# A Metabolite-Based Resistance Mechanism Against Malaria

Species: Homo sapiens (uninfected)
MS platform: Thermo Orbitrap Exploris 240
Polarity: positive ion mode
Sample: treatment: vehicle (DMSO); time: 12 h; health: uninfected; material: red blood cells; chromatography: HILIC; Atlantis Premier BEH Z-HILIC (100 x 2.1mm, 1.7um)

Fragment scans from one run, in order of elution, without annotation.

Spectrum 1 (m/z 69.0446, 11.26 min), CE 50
50.0278 9
52.5922 10
65.5456 9
69.0447 100

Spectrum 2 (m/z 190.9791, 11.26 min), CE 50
46.4618 85
53.6477 96
121.8212 93
168.2778 100

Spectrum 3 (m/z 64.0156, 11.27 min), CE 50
48.0973 100

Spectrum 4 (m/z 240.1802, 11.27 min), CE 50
53.2933 91
54.2156 84
57.0068 100
88.4747 84

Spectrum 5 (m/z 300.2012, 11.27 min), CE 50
78.0769 81
133.9135 79
183.0578 100
295.1825 84

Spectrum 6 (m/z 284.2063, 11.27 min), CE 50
52.0896 94
81.4290 98
88.1077 90
136.0898 78
190.4156 100
208.2224 93

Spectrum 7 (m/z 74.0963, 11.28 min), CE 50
46.0650 11
74.0964 100

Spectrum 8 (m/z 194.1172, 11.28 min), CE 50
44.9109 7
58.0651 29
107.0492 26
135.0439 100
194.1176 46

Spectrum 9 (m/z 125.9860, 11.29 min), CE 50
54.9379 11
80.0493 20
84.9599 13
108.0441 100

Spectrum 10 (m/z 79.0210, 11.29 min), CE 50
63.9976 14
79.0211 100

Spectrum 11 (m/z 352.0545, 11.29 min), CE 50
52.7337 81
103.8492 86
153.1184 100

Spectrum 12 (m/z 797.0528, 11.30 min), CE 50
110.0714 100
183.8115 84
226.1493 78
265.9012 92
612.7194 85

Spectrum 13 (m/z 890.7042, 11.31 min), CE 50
401.6192 100
514.1240 90

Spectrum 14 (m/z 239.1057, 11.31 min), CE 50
69.9355 26
89.0598 100
167.8915 26
239.1079 73

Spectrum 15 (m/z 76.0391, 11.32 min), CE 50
58.0654 100
67.9580 87

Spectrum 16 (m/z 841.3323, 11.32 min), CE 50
417.5844 84
435.2498 72
440.1331 72
457.0982 80
501.7777 77
514.7982 92
525.1978 74
538.2362 75
601.6749 97
661.5218 100
667.3724 89
689.8789 86
783.0975 84
789.4173 78

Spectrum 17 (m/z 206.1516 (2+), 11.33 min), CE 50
54.4612 8
58.0650 60
60.0809 13
70.0651 25
83.0597 7
84.0807 53
98.2145 7
109.3066 8
141.9669 8
184.1562 10
206.1518 100
228.9092 7
241.1539 8
327.5075 7

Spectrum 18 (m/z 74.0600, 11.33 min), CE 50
46.0651 100
74.0601 6

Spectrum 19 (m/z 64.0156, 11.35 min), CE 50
42.9609 95
56.2703 100

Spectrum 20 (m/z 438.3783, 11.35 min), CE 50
118.8444 99
146.8299 86
202.1771 90
298.9896 100
372.8475 88

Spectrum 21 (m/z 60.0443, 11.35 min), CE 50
41.2339 1
42.0338 2
42.9893 1
43.0178 35
46.9801 1
60.0443 100

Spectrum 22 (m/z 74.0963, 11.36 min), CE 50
46.0651 11
74.0964 100

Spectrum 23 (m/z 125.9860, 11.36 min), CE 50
42.0257 12
50.0244 12
84.9596 19
108.0443 100

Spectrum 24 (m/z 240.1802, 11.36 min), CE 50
63.5935 100
84.0746 97
167.8549 99
191.7062 92

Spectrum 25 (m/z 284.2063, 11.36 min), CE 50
57.1569 96
77.5940 95
78.3975 97
94.6262 95
140.4370 97
142.6177 97
228.4236 100

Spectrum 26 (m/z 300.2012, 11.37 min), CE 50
77.4366 100
88.3887 67
103.3608 77
121.7149 66

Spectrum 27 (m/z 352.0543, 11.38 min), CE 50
54.2793 98
71.2205 95
87.2289 100
101.4034 100
114.8446 91
167.1209 86

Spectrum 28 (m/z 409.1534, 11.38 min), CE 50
62.3527 100
70.8032 94
84.7703 89
90.1182 87
117.8908 91
231.7242 87

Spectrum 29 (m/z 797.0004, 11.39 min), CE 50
84.0804 33
110.0714 100
112.0153 31
120.0814 42
131.9010 28
296.0314 26
394.3760 32
476.7010 36
544.6935 32

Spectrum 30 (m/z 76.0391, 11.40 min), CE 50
45.5089 72
68.2138 76
76.0388 100

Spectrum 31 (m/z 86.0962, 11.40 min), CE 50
44.0495 55
86.0965 100

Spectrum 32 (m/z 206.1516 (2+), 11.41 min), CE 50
58.0650 30
59.0727 3
60.0807 10
70.0650 20
84.0807 38
128.1075 3
138.0915 4
183.1497 3
184.1566 3
206.1519 100
215.1386 2
240.1712 3
241.1550 10
284.1960 2

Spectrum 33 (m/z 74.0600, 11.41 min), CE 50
46.0651 100
74.0603 7

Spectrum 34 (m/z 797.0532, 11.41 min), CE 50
110.0714 100
113.0009 26
341.4684 27
348.2788 27

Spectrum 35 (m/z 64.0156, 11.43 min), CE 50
45.4987 100
50.3530 95

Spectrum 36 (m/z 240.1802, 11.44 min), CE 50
58.0114 100
80.9522 92
148.0300 90
183.1405 93

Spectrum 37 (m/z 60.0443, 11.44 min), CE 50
42.0338 2
43.0178 35
60.0443 100

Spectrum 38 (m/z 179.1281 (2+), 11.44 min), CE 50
62.3472 38
67.0877 35
74.9963 38
76.0216 100
84.0807 94
93.7638 40
327.3078 38
333.1547 45

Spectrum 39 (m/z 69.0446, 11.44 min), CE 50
46.9225 12
50.2781 13
50.7194 12
62.5077 12
69.0446 100

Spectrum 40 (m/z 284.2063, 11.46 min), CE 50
136.7729 97
154.2985 100
159.4538 99
192.9578 96

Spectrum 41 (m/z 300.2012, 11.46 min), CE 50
104.9889 87
117.1543 94
124.9652 100
159.9263 100

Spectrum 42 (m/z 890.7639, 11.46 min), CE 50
110.0712 100
120.0812 31
129.1027 27
639.9247 15

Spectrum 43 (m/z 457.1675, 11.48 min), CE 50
85.1029 43
127.0323 100
221.2585 38
251.0435 49
252.1978 38
277.7420 41
310.1145 57

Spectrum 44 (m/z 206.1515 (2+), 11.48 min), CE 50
58.0650 26
59.0726 2
60.0806 8
70.0650 15
84.0806 30
128.1064 4
138.0912 3
143.1541 2
183.1488 2
183.6238 2
184.1568 7
206.1517 100
241.1538 8
284.1957 2

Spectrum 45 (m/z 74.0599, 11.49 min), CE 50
46.0650 100
74.0601 8

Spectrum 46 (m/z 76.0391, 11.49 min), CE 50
50.1012 80
76.0396 100

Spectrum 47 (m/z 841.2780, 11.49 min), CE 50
110.0709 100
120.0807 22
129.1021 25
144.6391 13

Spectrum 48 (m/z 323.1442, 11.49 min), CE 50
74.1389 85
100.5099 67
104.0735 79
109.5402 72
197.0055 84
203.6107 100
234.9233 95

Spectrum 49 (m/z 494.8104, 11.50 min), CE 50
64.4120 57
75.4718 73
123.6844 73
149.0330 69
228.4238 100
236.8640 64

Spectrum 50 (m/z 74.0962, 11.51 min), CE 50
46.0650 11
74.0963 100

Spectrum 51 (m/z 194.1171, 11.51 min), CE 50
58.0652 31
107.0494 28
135.0438 100
194.1174 68

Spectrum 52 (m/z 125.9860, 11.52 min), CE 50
53.0441 14
81.0333 18
108.0441 100

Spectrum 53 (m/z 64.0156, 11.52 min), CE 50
62.2126 100

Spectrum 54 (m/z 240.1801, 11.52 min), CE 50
80.6101 92
109.9113 85
126.3960 92
127.8363 100
170.6617 94
171.0868 99

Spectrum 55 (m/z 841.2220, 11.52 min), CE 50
110.0713 100
120.0806 26
129.1019 25
518.8663 13

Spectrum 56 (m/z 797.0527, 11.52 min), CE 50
84.0806 100
86.0963 51
110.0713 90
120.0803 35
129.1030 39
141.0419 31
145.1656 38
185.0437 31
603.8595 36

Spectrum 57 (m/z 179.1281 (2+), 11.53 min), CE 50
50.8845 12
59.0733 16
67.0544 22
70.0652 32
78.7020 15
84.0807 100
85.0650 13
92.0783 37
124.0756 15
147.6133 25
152.0709 27
179.1284 41
228.1707 39
229.1553 22

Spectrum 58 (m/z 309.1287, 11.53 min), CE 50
59.0491 97
76.0214 96
84.0446 100
279.3418 65

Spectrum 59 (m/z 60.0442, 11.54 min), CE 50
42.0337 2
43.0178 37
52.2884 1
60.0443 100

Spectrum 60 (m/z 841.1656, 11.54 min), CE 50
598.7887 100
655.3508 93
733.3826 91
783.3799 90

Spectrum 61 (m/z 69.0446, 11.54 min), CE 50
44.8546 9
49.7898 10
63.8333 11
69.0446 100

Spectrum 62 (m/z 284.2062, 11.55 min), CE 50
68.4768 95
91.4151 92
106.0742 84
138.4520 87
144.8730 88
160.8164 89
161.4871 79
221.2910 100

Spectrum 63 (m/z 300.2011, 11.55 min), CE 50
52.2027 73
234.7725 100

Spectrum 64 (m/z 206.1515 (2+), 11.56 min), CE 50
58.0651 25
59.0728 2
60.0807 8
70.0650 14
84.0806 29
98.0964 2
128.1066 2
138.0912 3
143.1542 1
183.1496 3
184.1568 5
206.1518 100
240.1712 1
241.1545 10

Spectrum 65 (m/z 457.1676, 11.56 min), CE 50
58.0652 39
115.9863 23
127.0329 100
175.9535 25
251.0413 63
310.1147 74
326.1115 36

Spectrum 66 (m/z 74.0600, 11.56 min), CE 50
46.0651 100
74.0601 6

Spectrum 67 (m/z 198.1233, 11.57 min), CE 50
95.0604 100

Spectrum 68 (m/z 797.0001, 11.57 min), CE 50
1178.6844 79
3057.2009 95
5457.0757 100

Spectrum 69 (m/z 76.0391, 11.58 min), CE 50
44.9554 87
50.1627 94
58.3004 80
64.3222 100
66.6458 95
76.0390 82

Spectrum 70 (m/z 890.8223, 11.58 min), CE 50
429.6459 87
530.6124 90
819.1170 97
866.2142 100

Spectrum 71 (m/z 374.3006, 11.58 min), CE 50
54.9594 86
62.2792 77
268.6165 100

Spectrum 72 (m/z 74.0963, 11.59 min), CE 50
46.0650 11
74.0963 100

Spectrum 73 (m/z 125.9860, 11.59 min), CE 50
40.9240 13
84.9601 19
108.0443 100

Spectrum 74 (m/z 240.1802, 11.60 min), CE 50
67.6360 100
101.2840 97
125.8740 91
139.8158 96

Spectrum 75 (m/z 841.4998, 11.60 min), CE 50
501.0809 100

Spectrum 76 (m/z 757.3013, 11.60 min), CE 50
84.0804 54
110.0713 100
112.6351 48
336.3756 51

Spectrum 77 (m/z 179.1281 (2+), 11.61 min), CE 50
58.0653 16
60.0809 13
67.0540 26
70.0650 45
84.0806 100
85.0649 17
92.0781 35
147.6125 24
152.0708 35
169.0971 12
179.1289 32
183.1492 17
228.1700 39
229.1532 32

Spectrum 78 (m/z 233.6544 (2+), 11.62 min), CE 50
51.7924 70
60.9318 71
70.0653 100
121.4814 68

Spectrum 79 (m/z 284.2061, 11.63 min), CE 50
113.9490 95
143.1293 100
211.0210 84
247.2991 91

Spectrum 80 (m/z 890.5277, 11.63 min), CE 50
617.2830 100
625.2571 100

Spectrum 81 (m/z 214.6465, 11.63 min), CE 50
48.9213 80
84.0803 100
92.4412 84

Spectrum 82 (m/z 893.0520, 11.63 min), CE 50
97.2696 30
97.3485 27
110.0714 100
136.3210 29
232.7071 27
266.5770 27
311.7212 31
852.6072 29

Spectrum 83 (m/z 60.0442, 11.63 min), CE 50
42.0337 3
43.0178 40
43.3425 1
60.0443 100

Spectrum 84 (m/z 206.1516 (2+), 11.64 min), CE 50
58.0650 28
59.0727 2
60.0807 8
70.0650 15
84.0806 29
98.0965 1
128.1064 3
138.0909 3
183.1495 3
184.1568 6
195.1490 2
206.1517 100
240.1711 1
241.1543 9

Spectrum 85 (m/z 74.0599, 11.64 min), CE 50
46.0650 100
74.0602 7

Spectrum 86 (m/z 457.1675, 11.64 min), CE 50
73.8146 70
111.5773 82
127.0320 100
228.4257 97
234.6186 77
316.8759 96
391.4799 88

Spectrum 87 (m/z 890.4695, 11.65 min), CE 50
481.6584 87
728.1592 100

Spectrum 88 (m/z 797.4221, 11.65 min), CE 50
84.0805 46
86.0966 29
108.8717 27
110.0714 100
129.1025 51
209.1024 28

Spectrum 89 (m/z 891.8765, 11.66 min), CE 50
101.0944 68
110.0717 100
184.7773 79
314.8047 68
780.8267 69

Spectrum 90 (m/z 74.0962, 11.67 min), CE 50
46.0650 11
74.0963 100

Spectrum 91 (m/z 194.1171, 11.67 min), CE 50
58.0651 30
107.0494 23
135.0439 100
194.1173 48
